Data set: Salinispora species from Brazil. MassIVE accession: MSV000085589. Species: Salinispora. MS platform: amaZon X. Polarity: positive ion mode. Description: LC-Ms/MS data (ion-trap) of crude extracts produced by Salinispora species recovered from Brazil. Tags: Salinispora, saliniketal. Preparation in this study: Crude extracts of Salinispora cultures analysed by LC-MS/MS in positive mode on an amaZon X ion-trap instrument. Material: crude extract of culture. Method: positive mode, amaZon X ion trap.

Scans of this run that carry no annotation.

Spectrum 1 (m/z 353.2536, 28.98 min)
223.116 (68), 237.211 (118), 238.042 (156), 249.082 (24), 251.054 (49), 263.992 (195), 284.148 (109), 294.116 (43), 303.211 (32), 307.255 (999), 322.022 (50), 329.277 (357), 330.206 (225), 335.209 (233), 337.115 (36), 337.339 (138)

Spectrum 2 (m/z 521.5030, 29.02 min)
215.145 (43), 216.121 (21), 335.257 (343), 336.248 (92), 385.276 (177), 386.269 (43), 449.345 (34), 467.337 (999), 468.337 (297), 485.319 (865), 486.317 (170), 503.353 (470), 504.225 (38)

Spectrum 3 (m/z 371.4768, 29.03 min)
268.261 (171), 329.170 (999), 330.167 (159), 340.225 (25)

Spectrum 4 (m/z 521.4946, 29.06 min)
335.218 (185), 336.238 (39), 385.264 (144), 467.323 (999), 468.322 (160), 485.335 (789), 486.337 (90), 503.340 (390), 504.345 (72)

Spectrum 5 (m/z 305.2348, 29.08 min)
202.205 (38), 218.959 (86), 229.242 (383), 232.960 (417), 245.086 (305), 247.065 (999), 247.230 (59), 278.929 (665), 289.955 (43)

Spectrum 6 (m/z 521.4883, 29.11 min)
215.043 (26), 216.148 (26), 335.246 (236), 336.193 (67), 353.238 (37), 385.234 (121), 386.267 (51), 399.280 (26), 467.329 (999), 468.327 (181), 485.329 (587), 486.368 (125), 503.330 (487), 504.354 (35)

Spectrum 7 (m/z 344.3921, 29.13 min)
227.117 (248), 258.115 (46), 265.052 (87), 271.180 (149), 282.149 (65), 283.346 (999), 286.086 (126), 287.023 (140), 297.117 (65), 300.053 (127), 308.271 (63), 316.180 (155), 326.145 (547), 329.399 (88)

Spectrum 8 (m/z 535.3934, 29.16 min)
499.390 (999), 500.394 (187), 517.384 (580), 518.377 (143)

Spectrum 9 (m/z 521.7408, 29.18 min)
317.251 (46), 325.104 (52), 335.230 (246), 336.290 (30), 339.201 (38), 353.210 (26), 385.213 (119), 386.264 (20), 429.248 (30), 461.243 (21), 467.341 (999), 468.328 (286), 485.336 (635), 486.329 (185), 503.345 (422), 504.346 (174), 505.250 (24), 511.680 (34), 512.202 (26)

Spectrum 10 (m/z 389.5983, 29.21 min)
207.091 (53), 226.066 (48), 229.141 (62), 239.099 (69), 245.085 (53), 247.172 (69), 263.138 (48), 279.131 (52), 287.207 (54), 289.218 (47), 296.157 (45), 307.141 (104), 311.158 (61), 317.195 (158), 318.256 (40), 325.234 (104), 335.258 (438), 336.254 (117), 353.224 (999), 354.203 (130), 371.259 (711), 372.246 (318)

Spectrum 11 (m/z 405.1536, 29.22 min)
228.992 (57), 234.975 (999), 247.119 (49), 263.049 (308), 285.236 (65), 299.148 (56), 302.195 (49), 303.117 (47), 307.242 (53), 329.054 (54), 336.273 (65), 345.180 (128), 350.210 (66), 359.104 (83), 361.242 (90), 362.126 (74), 372.118 (87), 382.180 (51), 386.092 (53), 387.096 (162), 395.242 (48), 401.243 (46)

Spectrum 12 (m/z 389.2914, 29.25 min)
225.175 (46), 227.167 (60), 228.105 (45), 249.141 (54), 253.116 (77), 269.177 (49), 271.120 (47), 277.156 (40), 279.143 (52), 292.211 (41), 307.244 (164), 308.206 (38), 311.195 (45), 317.144 (173), 325.208 (122), 326.157 (42), 335.211 (695), 353.221 (778), 354.227 (96), 370.245 (40), 371.231 (999), 372.243 (67)

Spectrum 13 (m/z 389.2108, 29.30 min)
209.085 (35), 213.138 (51), 253.161 (65), 257.164 (34), 263.126 (48), 265.148 (28), 271.099 (55), 275.161 (56), 277.217 (67), 283.210 (41), 293.191 (27), 295.131 (36), 307.211 (96), 311.240 (46), 317.229 (151), 325.205 (122), 335.220 (581), 343.183 (58), 352.181 (47), 353.210 (689), 358.242 (30), 371.236 (999)

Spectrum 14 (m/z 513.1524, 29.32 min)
203.035 (75), 251.161 (116), 265.203 (132), 267.043 (116), 269.096 (56), 270.995 (790), 272.008 (61), 285.038 (765), 313.111 (56), 331.099 (664), 332.133 (133), 345.102 (999), 346.169 (87), 349.069 (140), 363.136 (82), 371.091 (126), 440.184 (62), 477.135 (295), 481.236 (73), 494.117 (88), 495.259 (553), 496.314 (395)

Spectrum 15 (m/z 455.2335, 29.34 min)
204.982 (32), 267.012 (40), 273.058 (178), 285.009 (999), 286.026 (119), 291.117 (45), 411.197 (23), 419.207 (20), 437.135 (102)

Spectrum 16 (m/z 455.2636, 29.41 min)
251.117 (20), 266.999 (76), 273.023 (178), 281.165 (26), 285.018 (999), 286.003 (72), 291.075 (95), 299.031 (49), 352.179 (27), 408.135 (21), 410.221 (21), 436.216 (42), 437.190 (188), 437.362 (38), 438.253 (37)

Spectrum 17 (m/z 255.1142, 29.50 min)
200.867 (999), 208.049 (180), 238.866 (517)

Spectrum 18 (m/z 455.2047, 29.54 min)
267.004 (78), 271.017 (27), 273.067 (210), 284.988 (999), 286.000 (115), 291.047 (44), 437.204 (67)

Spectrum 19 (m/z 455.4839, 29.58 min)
205.010 (38), 267.047 (52), 270.997 (69), 273.088 (260), 274.035 (51), 285.007 (999), 286.019 (49), 291.067 (100), 363.992 (23), 411.252 (29), 427.142 (22), 437.142 (118)

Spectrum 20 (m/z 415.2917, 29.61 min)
219.088 (25), 233.095 (22), 243.088 (43), 249.016 (157), 263.011 (999), 264.023 (30), 296.961 (26), 322.930 (21), 331.145 (62), 344.180 (21), 345.115 (32), 358.712 (66), 366.211 (31), 380.196 (32), 397.241 (45), 398.181 (24)

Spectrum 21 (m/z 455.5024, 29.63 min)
267.042 (86), 270.991 (332), 273.082 (225), 285.007 (999), 285.991 (68), 287.053 (33), 291.053 (56), 317.023 (29), 362.155 (24), 373.180 (34), 419.139 (22), 437.166 (129)

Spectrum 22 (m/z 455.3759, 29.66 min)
227.053 (23), 256.960 (29), 266.908 (35), 270.966 (702), 271.226 (35), 271.982 (25), 273.017 (280), 273.961 (33), 285.015 (999), 286.020 (105), 287.105 (146), 291.052 (63), 301.148 (26), 305.086 (26), 376.174 (34), 396.022 (37), 401.242 (22), 419.164 (30), 437.161 (185), 438.092 (25), 445.682 (42)

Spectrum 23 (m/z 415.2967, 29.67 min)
227.117 (28), 243.117 (28), 249.001 (780), 262.995 (999), 264.086 (64), 302.093 (21), 309.179 (31), 315.117 (39), 321.242 (45), 330.305 (30), 339.205 (40), 344.929 (52), 345.248 (21), 355.179 (21), 384.055 (81), 388.211 (29), 394.742 (51), 397.142 (103), 397.409 (53), 398.264 (154)

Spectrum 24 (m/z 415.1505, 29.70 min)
243.011 (40), 245.117 (30), 249.002 (999), 255.086 (36), 263.038 (701), 276.055 (29), 277.024 (50), 309.086 (34), 315.992 (33), 321.243 (29), 326.118 (37), 330.080 (34), 332.242 (30), 336.898 (94), 339.193 (30), 345.159 (65), 369.054 (35), 378.333 (42), 380.305 (35), 396.293 (58), 397.180 (82), 398.398 (39)

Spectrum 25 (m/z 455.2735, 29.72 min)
227.013 (38), 252.954 (40), 266.994 (39), 271.007 (999), 271.990 (99), 273.067 (102), 285.020 (495), 287.044 (236), 288.045 (25), 291.164 (26), 305.036 (83), 341.264 (25), 394.146 (21), 436.272 (26), 437.178 (236), 438.106 (47)

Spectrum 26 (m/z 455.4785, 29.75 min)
253.051 (22), 270.972 (999), 271.977 (96), 273.051 (83), 285.001 (418), 286.009 (95), 287.054 (182), 291.072 (24), 299.032 (31), 305.111 (61), 392.305 (21), 411.680 (20), 419.149 (30), 437.215 (142), 438.127 (52)

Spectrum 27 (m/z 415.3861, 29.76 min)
218.117 (87), 229.163 (116), 239.079 (111), 240.148 (76), 248.993 (999), 263.057 (956), 279.930 (116), 281.116 (78), 285.147 (156), 305.117 (98), 309.321 (238), 315.127 (97), 339.238 (145), 345.087 (117), 351.242 (95), 352.273 (138), 380.213 (82), 382.305 (172), 383.117 (106), 392.117 (108), 396.317 (160), 398.347 (145)

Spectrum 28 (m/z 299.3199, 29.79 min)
211.075 (999), 253.187 (489), 254.210 (169), 263.178 (320), 281.144 (772), 287.030 (524)

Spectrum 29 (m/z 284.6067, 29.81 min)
202.930 (123), 206.086 (295), 225.167 (29), 226.991 (146), 227.247 (167), 247.054 (291), 264.055 (138), 265.193 (999), 266.304 (349), 273.180 (385)

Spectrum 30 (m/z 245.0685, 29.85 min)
230.023 (999)

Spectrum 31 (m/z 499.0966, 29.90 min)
221.082 (162), 233.219 (97), 237.119 (213), 261.125 (111), 264.132 (110), 267.018 (258), 270.999 (183), 283.066 (165), 284.996 (999), 286.012 (160), 299.133 (197), 301.091 (94), 317.111 (366), 319.252 (98), 331.101 (103), 440.099 (105), 453.251 (107), 463.256 (229), 480.243 (585), 481.224 (310), 482.183 (98), 489.274 (102)

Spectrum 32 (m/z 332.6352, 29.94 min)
240.220 (999), 241.202 (107)

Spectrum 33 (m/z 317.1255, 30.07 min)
205.054 (98), 222.985 (999), 223.207 (171), 243.179 (164), 244.210 (307), 244.954 (299), 246.147 (85), 256.117 (99), 256.960 (93), 260.992 (553), 288.179 (120), 289.242 (597), 295.303 (59), 298.173 (582), 299.211 (145), 301.085 (89)

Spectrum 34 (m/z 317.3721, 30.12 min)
211.086 (481), 217.055 (999), 223.055 (184), 228.179 (233), 245.054 (72), 254.961 (148), 255.231 (29), 273.084 (206), 281.292 (331), 288.116 (118), 289.117 (399), 295.055 (556), 298.138 (181), 299.263 (572), 302.085 (88)

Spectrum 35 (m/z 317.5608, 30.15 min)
217.054 (99), 218.085 (156), 223.027 (472), 224.117 (176), 239.054 (187), 240.023 (207), 243.052 (47), 244.930 (176), 261.001 (924), 261.183 (204), 281.140 (235), 282.242 (386), 299.183 (999), 299.370 (373), 300.804 (40)

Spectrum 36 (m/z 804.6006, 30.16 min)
237.155 (31), 238.128 (21), 555.412 (48), 557.397 (21), 572.379 (999), 572.541 (55), 573.361 (772), 574.421 (100)

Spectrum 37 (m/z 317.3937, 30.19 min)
215.116 (165), 229.086 (645), 245.210 (312), 261.018 (599), 261.219 (542), 275.178 (305), 280.895 (134), 281.164 (999), 299.292 (285)

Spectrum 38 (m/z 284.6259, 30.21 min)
210.082 (69), 267.234 (999), 275.548 (27)

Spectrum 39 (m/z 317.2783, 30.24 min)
242.948 (30), 243.180 (240), 255.102 (931), 261.013 (999), 262.053 (299), 281.067 (911), 289.211 (308), 299.294 (593), 300.117 (629), 302.105 (26)

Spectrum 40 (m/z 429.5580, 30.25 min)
206.054 (87), 206.961 (57), 218.085 (55), 249.148 (100), 285.053 (583), 313.198 (130), 341.180 (115), 344.242 (74), 344.978 (51), 353.332 (48), 358.680 (72), 369.054 (58), 371.155 (52), 376.117 (58), 383.196 (999), 393.264 (89), 401.238 (73), 405.306 (73), 411.253 (193), 411.354 (49), 412.311 (155), 420.273 (239)

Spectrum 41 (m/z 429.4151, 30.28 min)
209.148 (97), 213.005 (236), 263.055 (127), 280.242 (140), 285.070 (507), 313.171 (311), 328.086 (92), 341.210 (125), 364.086 (161), 371.213 (197), 372.242 (80), 372.743 (79), 374.367 (139), 383.169 (999), 384.147 (253), 396.118 (109), 397.182 (83), 401.367 (135), 411.302 (103), 412.242 (165), 416.055 (123), 421.338 (110)

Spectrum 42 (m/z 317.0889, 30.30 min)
209.989 (78), 223.086 (538), 242.961 (462), 245.022 (128), 256.020 (34), 260.994 (999), 281.110 (257), 289.148 (216), 298.117 (47), 299.252 (224)

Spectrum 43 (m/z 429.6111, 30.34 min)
209.054 (233), 231.180 (225), 253.023 (228), 277.898 (347), 285.094 (999), 313.186 (839), 332.057 (294), 337.148 (184), 343.274 (410), 369.183 (188), 370.238 (245), 371.117 (482), 375.305 (179), 382.712 (391), 383.219 (589), 384.156 (438), 385.711 (308), 393.199 (235), 401.210 (336), 411.298 (930), 412.178 (651), 420.714 (243)

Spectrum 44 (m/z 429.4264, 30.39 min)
245.063 (161), 261.100 (553), 265.054 (132), 283.179 (136), 285.161 (161), 301.127 (179), 309.345 (195), 313.134 (519), 314.117 (220), 317.023 (179), 327.112 (264), 342.117 (180), 345.109 (494), 356.086 (137), 361.211 (231), 371.162 (318), 383.219 (405), 393.090 (191), 411.210 (999), 411.390 (143), 412.120 (218), 420.256 (221)

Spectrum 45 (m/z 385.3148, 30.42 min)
251.121 (138), 313.123 (84), 339.170 (999), 339.384 (28), 340.190 (122)

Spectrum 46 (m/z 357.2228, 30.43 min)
215.053 (23), 220.086 (35), 221.117 (23), 225.117 (37), 253.273 (98), 273.242 (44), 295.049 (66), 298.198 (61), 310.272 (26), 327.367 (63), 329.055 (84), 338.245 (357), 339.014 (999), 339.203 (198)

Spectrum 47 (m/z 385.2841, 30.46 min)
251.170 (110), 313.164 (114), 339.136 (999), 340.140 (139)

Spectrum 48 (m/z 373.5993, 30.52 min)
222.992 (25), 227.077 (39), 237.058 (20), 247.135 (25), 255.125 (63), 261.095 (25), 265.086 (22), 295.156 (39), 309.238 (364), 315.109 (24), 319.180 (135), 327.257 (41), 328.180 (25), 337.207 (252), 341.282 (21), 342.088 (33), 343.098 (29), 355.245 (999), 356.242 (34), 358.038 (125)

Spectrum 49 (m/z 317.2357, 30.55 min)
232.960 (38), 241.054 (40), 242.990 (35), 244.948 (151), 261.048 (999), 262.023 (79), 280.211 (78), 288.054 (27), 299.148 (70)

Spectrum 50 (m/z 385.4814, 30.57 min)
251.108 (119), 313.134 (47), 339.167 (999), 340.201 (120)

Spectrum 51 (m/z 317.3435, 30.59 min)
244.020 (31), 245.119 (44), 261.030 (999), 262.023 (148), 295.055 (265)

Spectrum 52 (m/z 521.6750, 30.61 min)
335.232 (24), 467.342 (127), 468.321 (57), 485.353 (393), 486.345 (135), 503.330 (999), 503.512 (27), 504.361 (289)

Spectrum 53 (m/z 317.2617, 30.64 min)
229.898 (230), 245.025 (646), 261.064 (999), 261.990 (40), 297.992 (145)

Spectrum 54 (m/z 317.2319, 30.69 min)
242.992 (173), 260.989 (999)

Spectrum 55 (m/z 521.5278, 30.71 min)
335.246 (55), 339.181 (23), 457.324 (44), 467.363 (104), 468.397 (29), 485.365 (566), 486.347 (106), 503.339 (999), 503.541 (40), 504.356 (246)

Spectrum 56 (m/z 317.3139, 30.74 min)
213.148 (111), 242.836 (155), 245.033 (476), 261.061 (999), 271.179 (172), 298.271 (28), 299.274 (106)

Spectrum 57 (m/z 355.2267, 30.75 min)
324.322 (999), 325.323 (127), 338.334 (229), 339.329 (45)

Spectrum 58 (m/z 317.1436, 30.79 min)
215.085 (308), 239.119 (266), 243.148 (100), 245.084 (159), 261.015 (999), 262.180 (121), 281.085 (85), 288.210 (83), 297.960 (66), 299.117 (173)

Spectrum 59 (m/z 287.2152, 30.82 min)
213.116 (92), 231.023 (673), 233.084 (187), 268.054 (999), 269.142 (71)

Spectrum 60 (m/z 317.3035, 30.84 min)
206.179 (220), 238.990 (82), 243.020 (142), 245.085 (306), 253.023 (999), 261.076 (982), 274.986 (48), 276.167 (56), 298.361 (100), 299.210 (835), 300.149 (498)

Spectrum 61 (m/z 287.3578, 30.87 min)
202.991 (222), 231.073 (999), 269.118 (308)

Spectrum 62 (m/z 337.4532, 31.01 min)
209.137 (854), 213.116 (187), 262.956 (29), 277.930 (999)

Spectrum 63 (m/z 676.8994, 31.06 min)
224.055 (305), 242.117 (260), 245.050 (265), 278.992 (263), 324.337 (280), 345.023 (489), 520.211 (387), 522.308 (262), 541.333 (547), 564.103 (395), 569.430 (323), 582.243 (256), 596.336 (300), 600.381 (260), 636.808 (630), 640.336 (694), 640.902 (511), 641.335 (491), 658.406 (540), 658.744 (648), 659.415 (999), 667.430 (445)
